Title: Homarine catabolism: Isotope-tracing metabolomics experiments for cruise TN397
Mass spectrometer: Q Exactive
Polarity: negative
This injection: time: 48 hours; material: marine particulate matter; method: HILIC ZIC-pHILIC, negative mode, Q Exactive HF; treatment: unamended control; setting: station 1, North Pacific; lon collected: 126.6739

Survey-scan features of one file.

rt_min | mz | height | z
17.15 | 102.0186 | 4.4e4 | -
17.16 | 134.8937 | 1.9e5 | -
17.16 | 61.1152 | 1.7e5 | -
17.16 | 61.0045 | 6.7e4 | -
17.16 | 98.9548 | 6.4e4 | -
17.18 | 124.0506 | 3.5e5 | -
17.18 | 97.0396 | 3.1e5 | -
17.18 | 165.0187 | 1.3e5 | -
17.18 | 151.0505 | 6.1e4 | -
17.18 | 143.0355 | 5.5e4 | -
17.18 | 162.0302 | 5.0e4 | -
17.18 | 119.0354 | 4.6e4 | -
17.19 | 164.0652 | 5.0e4 | -
17.21 | 209.0089 | 4.2e5 | -
17.21 | 165.0406 | 4.4e4 | -
17.22 | 117.0200 | 7.2e4 | -
17.22 | 176.0573 | 5.8e4 | -
17.22 | 126.0299 | 5.7e4 | -
17.22 | 141.0297 | 4.9e4 | -
17.22 | 230.1049 | 3.8e4 | -
17.25 | 213.0885 | 4.9e4 | -
17.27 | 82.9598 | 6.4e4 | -
17.27 | 210.0123 | 5.3e4 | -
17.27 | 93.0196 | 5.2e4 | -
17.29 | 61.9982 | 1.3e5 | -
17.29 | 113.0234 | 4.7e4 | -
17.29 | 176.0824 | 4.4e4 | -
17.30 | 190.9744 | 2.2e5 | -
17.30 | 214.0807 | 8.7e4 | -
17.30 | 112.9845 | 4.1e4 | -
17.33 | 215.0936 | 3.9e4 | -
17.35 | 61.0166 | 4.8e5 | -
17.35 | 191.0934 | 6.4e4 | -
17.35 | 124.0603 | 4.9e4 | -
17.35 | 228.0698 | 4.8e4 | -
17.36 | 134.9810 | 2.0e5 | -
17.36 | 88.0029 | 1.3e5 | -
17.36 | 107.0370 | 6.0e4 | -
17.36 | 97.0033 | 4.4e4 | -
17.36 | 124.0144 | 3.7e4 | -
